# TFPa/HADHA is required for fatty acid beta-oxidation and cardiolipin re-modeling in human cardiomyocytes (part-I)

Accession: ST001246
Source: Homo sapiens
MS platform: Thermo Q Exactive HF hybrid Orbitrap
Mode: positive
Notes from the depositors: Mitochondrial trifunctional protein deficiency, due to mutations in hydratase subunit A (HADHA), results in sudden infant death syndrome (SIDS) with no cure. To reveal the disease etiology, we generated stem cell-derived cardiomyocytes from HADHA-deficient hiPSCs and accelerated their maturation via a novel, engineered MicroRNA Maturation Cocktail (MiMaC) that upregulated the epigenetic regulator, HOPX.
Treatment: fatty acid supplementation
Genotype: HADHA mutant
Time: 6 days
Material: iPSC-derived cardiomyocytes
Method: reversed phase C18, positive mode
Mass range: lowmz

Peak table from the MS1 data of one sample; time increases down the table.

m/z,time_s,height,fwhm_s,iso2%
214.0670,715,2.2e5,4,-
196.1592,715,1.8e5,3,-
197.1676,715,1.3e5,30,-
163.1369,715,8.0e4,16,-
229.1087,715,7.6e4,7,-
284.9437,715,7.0e4,10,-
362.0178,715,6.8e4,3,-
128.1070,715,5.5e4,4,-
136.0872,715,5.4e4,8,-
214.9531,716,2.3e5,3,-
213.2314,716,2.1e5,3,-
138.9066,716,1.4e5,3,-
214.1157,716,1.2e5,6,-
751.5619,716,1.6e5,3,-
297.2900,716,1.5e5,6,-
167.1542,716,1.4e5,3,-
280.4462,716,1.1e5,5,-
277.8809,716,7.8e4,4,-
157.1699,716,7.3e4,7,-
122.0964,716,7.2e4,12,-
279.2443,716,6.0e4,8,-
149.0573,716,5.2e4,10,-
436.3254,717,1.3e5,7,-
266.1471,717,1.3e5,4,-
280.1536,717,1.3e5,4,-
381.2969,717,1.2e5,10,-
371.1624,717,7.4e4,16,-
210.0583,717,2.3e5,9,-
304.2097,717,8.5e4,5,-
188.0616,717,8.3e4,6,-
136.0216,717,6.5e4,3,-
151.0964,717,5.8e4,5,-
170.0273,717,5.5e4,3,-
764.5736,718,1.8e5,3,-
225.8814,718,1.3e5,11,-
342.1679,718,1.2e5,3,-
130.1859,718,7.0e4,8,-
284.2776,718,7.0e4,6,-
214.1460,719,2.2e5,7,-
138.0913,719,1.9e5,2,-
238.2127,719,6.7e4,11,-
393.8270,719,4.8e4,4,-
602.5169,720,1.6e5,4,-
614.4085,720,1.5e5,3,-
213.2282,720,1.4e5,3,-
380.2652,720,8.0e4,10,-
316.7763,720,6.7e4,12,-
335.8684,720,1.9e5,2,-
391.2980,720,1.6e5,2,-
214.1154,720,1.6e5,4,-
448.3501,720,1.5e5,5,-
231.1225,721,1.0e5,4,-
165.9255,721,7.6e4,6,-
198.8623,721,1.9e5,10,-
241.2221,721,1.6e5,2,-
520.4360,722,1.7e5,9,-
160.0146,722,7.4e4,7,-
136.0618,722,7.4e4,8,-
163.1293,722,6.7e4,6,-
187.1262,722,6.2e4,7,-
177.0218,722,4.7e4,4,-
218.9199,722,1.4e5,4,-
140.9036,722,8.0e4,9,-
152.1069,722,7.1e4,5,-
156.1382,722,6.5e4,3,-
353.2646,722,5.8e4,3,-
130.1320,722,5.6e4,6,-
139.0481,723,6.8e4,7,-
163.0754,723,5.8e4,3,-
210.3148,723,2.2e5,5,-
282.1674,723,2.1e5,2,-
172.2061,723,7.9e4,9,-
680.4804,723,7.7e4,8,-
228.2326,723,6.9e4,6,-
279.1822,724,2.2e5,6,-
239.1486,724,8.8e4,6,-
280.4455,724,8.0e4,4,-
146.8257,724,6.2e4,7,-
148.5240,724,5.6e4,5,-
196.8652,724,2.0e5,7,-
214.9554,724,1.9e5,5,-
515.4127,724,7.8e4,10,-
201.0582,724,1.8e5,4,-
223.8838,724,1.7e5,8,-
228.1962,724,1.5e5,13,-
279.2455,724,7.2e4,6,-
279.1358,725,2.2e5,10,-
214.0347,725,1.6e5,13,-
186.0537,725,1.2e5,5,-
279.1308,725,1.1e5,2,-
420.3190,725,7.5e4,2,-
220.0510,725,6.5e4,3,-
159.0267,725,7.5e4,11,-
213.1603,725,5.3e4,2,-
372.7380,726,1.6e5,7,-
149.0119,726,1.3e5,4,-
232.1140,726,8.0e4,6,-
157.1165,726,6.9e4,3,-
146.0634,726,6.6e4,11,-
152.1069,727,7.1e4,5,-
179.1431,727,6.9e4,3,-
280.1555,727,2.0e5,3,-
217.9665,727,1.9e5,3,-
165.1137,727,8.0e4,8,-
163.1293,727,5.5e4,3,-
130.1863,727,6.0e4,9,-
408.3108,728,1.6e5,4,-
186.0543,728,1.2e5,3,-
451.3608,728,8.7e4,8,-
380.2648,728,8.7e4,5,-
345.8972,728,6.2e4,3,-
237.0767,728,2.0e5,8,-
284.2776,728,1.6e5,8,-
279.0739,728,7.1e4,13,-
163.1297,728,6.5e4,2,-
158.1902,729,6.0e4,4,-
133.1416,729,8.1e4,3,-
177.0217,729,4.9e4,5,-
515.4122,730,1.8e5,2,-
157.1165,730,7.6e4,21,-
273.5455,730,6.9e4,4,-
165.9256,730,5.6e4,8,-
184.9857,730,1.8e5,4,-
223.0967,730,1.7e5,4,-
433.2418,730,9.4e4,4,-
284.9429,730,8.5e4,9,-
122.0965,730,7.3e4,8,-
465.3767,731,2.4e5,11,-
280.1540,731,1.9e5,9,-
420.3189,731,7.5e4,5,-
664.4570,731,1.5e5,14,-
168.0371,731,8.6e4,2,-
266.1471,731,7.1e4,3,-
187.1261,731,6.8e4,3,-
224.2007,732,1.9e5,5,-
152.1068,732,6.2e4,4,-
416.2144,732,8.5e4,4,-
381.2963,732,7.8e4,2,-
196.8653,732,2.2e5,3,-
282.2793,732,7.3e4,4,-
136.0216,732,5.9e4,3,-
157.1699,732,5.8e4,4,-
214.1121,733,2.3e5,2,-
380.2649,733,9.0e4,13,-
189.0732,734,8.9e4,5,-
353.2650,734,7.6e4,14,-
213.2285,734,2.2e5,4,-
280.4459,735,1.5e5,8,-
149.5246,735,8.3e4,4,-
129.7519,735,7.7e4,7,-
187.1263,735,5.3e4,4,-
142.1591,735,8.4e4,8,-
503.3193,735,6.6e4,3,-
217.9666,735,2.1e5,8,-
602.5173,735,1.9e5,4,-
314.7793,736,8.2e4,2,-
458.4198,736,6.8e4,4,-
130.0500,736,5.5e4,3,-
210.3123,736,2.3e5,6,-
217.9694,736,2.3e5,6,-
149.0563,736,7.4e4,20,-
228.2096,736,7.3e4,3,-
138.1277,737,1.8e5,8,-
200.1919,737,9.3e4,5,-
130.1859,737,7.1e4,13,-
494.4110,737,2.0e5,2,-
381.2971,737,1.2e5,3,-
159.0267,737,8.0e4,3,-
201.0581,738,2.3e5,9,-
226.2121,738,2.3e5,5,-
258.8181,738,1.9e5,4,-
436.3258,738,1.1e5,6,-
433.2412,738,8.5e4,4,-
304.2106,738,7.6e4,4,-
357.1474,738,2.3e5,5,-
764.5738,738,1.4e5,5,-
516.3319,738,9.7e4,10,-
263.0814,738,8.8e4,4,-
122.0965,738,8.4e4,8,-
139.0485,738,5.9e4,3,-
223.8838,739,8.9e4,6,-
408.3114,739,1.9e5,3,-
177.0216,739,7.5e4,9,-
142.1226,739,7.2e4,5,-
205.0974,739,6.8e4,3,-
165.9255,740,7.5e4,5,-
190.0500,740,2.1e5,2,-
282.2793,740,1.4e5,7,-
385.1779,741,1.5e5,4,-
316.7762,741,6.1e4,3,-
230.1017,741,6.1e4,6,-
130.5681,741,5.4e4,4,-
448.3505,741,1.8e5,2,-
314.7792,741,9.1e4,4,-
149.5251,741,7.3e4,3,-
691.4191,741,6.4e4,4,-
207.0921,741,1.9e5,4,-
196.1591,741,1.8e5,5,-
136.0618,741,8.6e4,14,-
214.1120,742,2.2e5,7,-
160.0145,742,1.8e5,5,-
146.8257,742,5.9e4,8,-
241.2221,742,2.2e5,9,-
210.3151,742,2.1e5,18,-
226.2170,742,1.9e5,5,-
394.2940,742,7.7e4,8,-
238.2126,743,2.3e5,5,-
138.9065,743,1.6e5,6,-
148.9900,743,8.2e4,23,-
764.5723,743,8.1e4,5,-
140.1434,743,8.6e4,19,-
226.1804,743,7.7e4,4,-
181.1697,744,7.3e4,25,-
142.1590,744,6.3e4,3,-
128.3639,744,5.3e4,7,-
175.0360,744,5.3e4,3,-
163.1367,744,9.8e4,4,-
273.5475,744,9.1e4,13,-
187.1263,744,7.1e4,4,-
274.2741,744,1.5e5,3,-
279.2432,744,8.7e4,5,-
130.0500,744,8.5e4,20,-
220.0509,744,7.6e4,9,-
151.2707,744,6.4e4,4,-
146.0634,745,6.5e4,4,-
487.3927,746,1.6e5,14,-
131.9922,746,6.9e4,5,-
506.4204,746,2.2e5,8,-
158.1901,746,8.9e4,16,-
195.1858,747,2.3e5,3,-
168.0371,747,9.9e4,5,-
550.6279,747,7.5e4,5,-
136.0618,747,7.2e4,5,-
228.2325,747,5.5e4,3,-
280.1538,747,2.4e5,8,-
226.2122,747,2.2e5,5,-
371.1624,747,2.2e5,3,-
158.0964,747,1.6e5,3,-
230.1015,747,1.5e5,3,-
273.5466,747,9.1e4,6,-
516.3317,747,7.2e4,6,-
284.9468,747,7.2e4,9,-
210.3131,748,2.0e5,7,-
145.1780,748,1.7e5,4,-
331.2478,748,1.6e5,3,-
231.1229,748,1.2e5,9,-
316.7764,748,6.8e4,3,-
436.3251,748,1.5e5,9,-
284.9437,748,8.0e4,6,-
223.0967,748,7.2e4,5,-
520.4360,749,1.9e5,7,-
448.3501,749,1.6e5,14,-
351.9886,749,8.6e4,10,-
152.1069,749,7.3e4,3,-
209.0752,749,7.2e4,6,-
214.0348,749,1.2e5,7,-
315.2309,750,2.0e5,3,-
429.2402,750,8.4e4,4,-
226.2171,750,1.9e5,3,-
159.0266,750,8.5e4,18,-
214.1462,750,2.3e5,3,-
223.8838,750,1.9e5,2,-
151.2706,750,5.1e4,6,-
279.1358,751,2.4e5,7,-
341.7980,751,8.7e4,16,-
399.7572,751,8.1e4,3,-
214.0634,751,1.3e5,6,-
380.2938,751,9.8e4,18,-
374.7345,751,7.4e4,3,-
197.1675,752,1.1e5,5,-
181.1698,752,9.2e4,15,-
184.1444,752,6.6e4,4,-
283.8398,752,2.2e5,6,-
465.3768,752,2.0e5,3,-
329.2466,752,1.7e5,6,-
416.2145,752,1.4e5,4,-
415.2725,752,9.1e4,8,-
151.0964,752,7.4e4,6,-
225.8812,752,6.6e4,5,-
165.9255,752,5.8e4,3,-
664.4568,753,2.1e5,5,-
200.1917,753,1.7e5,7,-
238.2127,753,1.5e5,9,-
516.3318,753,8.3e4,3,-
382.2856,753,2.4e5,14,-
282.1675,753,1.9e5,3,-
230.1016,753,1.7e5,3,-
140.1434,753,1.6e5,2,-
144.1382,753,1.6e5,5,-
304.2120,753,8.5e4,3,-
256.1359,753,8.0e4,6,-
353.2645,753,6.0e4,6,-
146.1540,753,2.1e5,6,-
501.4082,753,2.0e5,5,-
339.3453,753,9.8e4,5,-
214.1936,753,7.4e4,3,-
751.5610,754,2.2e5,5,-
129.7518,754,6.4e4,4,-
214.0705,754,2.4e5,4,-
198.8624,754,1.9e5,3,-
210.3156,754,1.7e5,6,-
157.1164,754,6.6e4,3,-
130.1862,754,6.3e4,5,-
168.0371,755,1.3e5,10,-
451.3610,755,9.9e4,3,-
172.2060,755,6.7e4,3,-
282.2793,755,8.0e4,8,-
385.1781,755,8.0e4,6,-
374.7349,755,6.7e4,2,-
550.6286,755,5.9e4,4,-
297.2902,755,2.1e5,3,-
520.4364,755,1.7e5,4,-
156.1382,755,1.6e5,7,-
393.8271,755,8.3e4,5,-
663.4528,756,2.3e5,5,-
158.1902,756,6.7e4,8,-
151.0965,756,5.6e4,3,-
214.1483,756,2.2e5,11,-
274.2743,756,1.5e5,5,-
226.2174,756,1.3e5,3,-
351.9888,756,8.9e4,5,-
140.9035,756,7.2e4,9,-
314.7793,757,2.0e5,6,-
136.1120,757,1.9e5,2,-
359.0994,757,1.7e5,5,-
266.1473,757,9.4e4,6,-
312.7822,757,6.7e4,9,-
371.3153,757,2.3e5,10,-
342.1915,757,2.2e5,3,-
284.2775,757,1.4e5,11,-
239.1485,757,7.5e4,3,-
184.1698,758,5.6e4,4,-
152.1069,758,5.6e4,4,-
149.5251,758,4.9e4,3,-
214.9559,758,2.1e5,6,-
372.7381,758,1.5e5,10,-
273.5457,758,8.3e4,3,-
692.4207,758,7.5e4,5,-
179.1431,758,7.2e4,13,-
394.2941,758,6.1e4,3,-
197.1675,759,8.6e4,6,-
441.2970,759,6.1e4,3,-
214.1122,759,2.2e5,8,-
262.9128,759,7.4e4,2,-
316.7767,760,9.0e4,2,-
691.4179,760,2.2e5,3,-
230.1016,760,1.8e5,3,-
214.0628,760,9.0e4,4,-
214.1155,760,7.4e4,3,-
167.1543,760,2.3e5,3,-
208.8911,760,2.1e5,3,-
403.8562,760,1.5e5,4,-
157.1698,760,1.2e5,10,-
142.0975,760,9.5e4,6,-
142.1591,760,6.4e4,7,-
243.9416,761,2.2e5,3,-
274.8813,761,1.6e5,3,-
165.1136,761,1.5e5,4,-
344.8654,761,1.5e5,2,-
354.8946,762,2.0e5,2,-
490.8692,762,1.6e5,6,-
260.0944,762,1.4e5,2,-
160.1807,763,2.1e5,2,-
258.1154,763,2.0e5,3,-
184.1444,763,1.4e5,8,-
372.1837,763,1.1e5,3,-
328.1758,763,5.6e4,2,-
332.9154,763,2.3e5,2,-
136.0618,763,9.9e4,3,-
220.0510,763,9.6e4,8,-
161.1171,763,5.0e4,6,-
214.0334,764,2.1e5,7,-
237.0758,764,1.7e5,7,-
142.9387,764,1.5e5,2,-
254.8993,764,1.1e5,3,-
322.8866,764,6.5e4,2,-
353.2200,764,5.4e4,5,-
189.0733,764,1.8e5,9,-
400.9028,764,1.7e5,3,-
300.8953,764,1.3e5,4,-
173.0785,764,1.1e5,1,-
342.1677,764,1.1e5,5,-
274.2742,764,8.9e4,3,-
226.9580,764,5.3e4,5,-
324.2276,764,4.7e4,4,-
214.1170,765,1.8e5,5,-
214.9519,765,1.5e5,4,-
220.1674,765,9.0e4,6,-
436.3419,765,1.9e5,7,-
146.0634,765,1.5e5,4,-
218.1515,765,1.4e5,12,-
556.8598,765,1.4e5,3,-
424.8965,765,1.2e5,8,-
478.8431,765,1.2e5,3,-
354.8945,765,1.1e5,4,-
608.8763,765,1.1e5,3,-
692.8340,765,1.0e5,2,-
208.8912,765,1.0e5,6,-
598.8476,765,8.8e4,2,-
344.8656,765,8.6e4,4,-
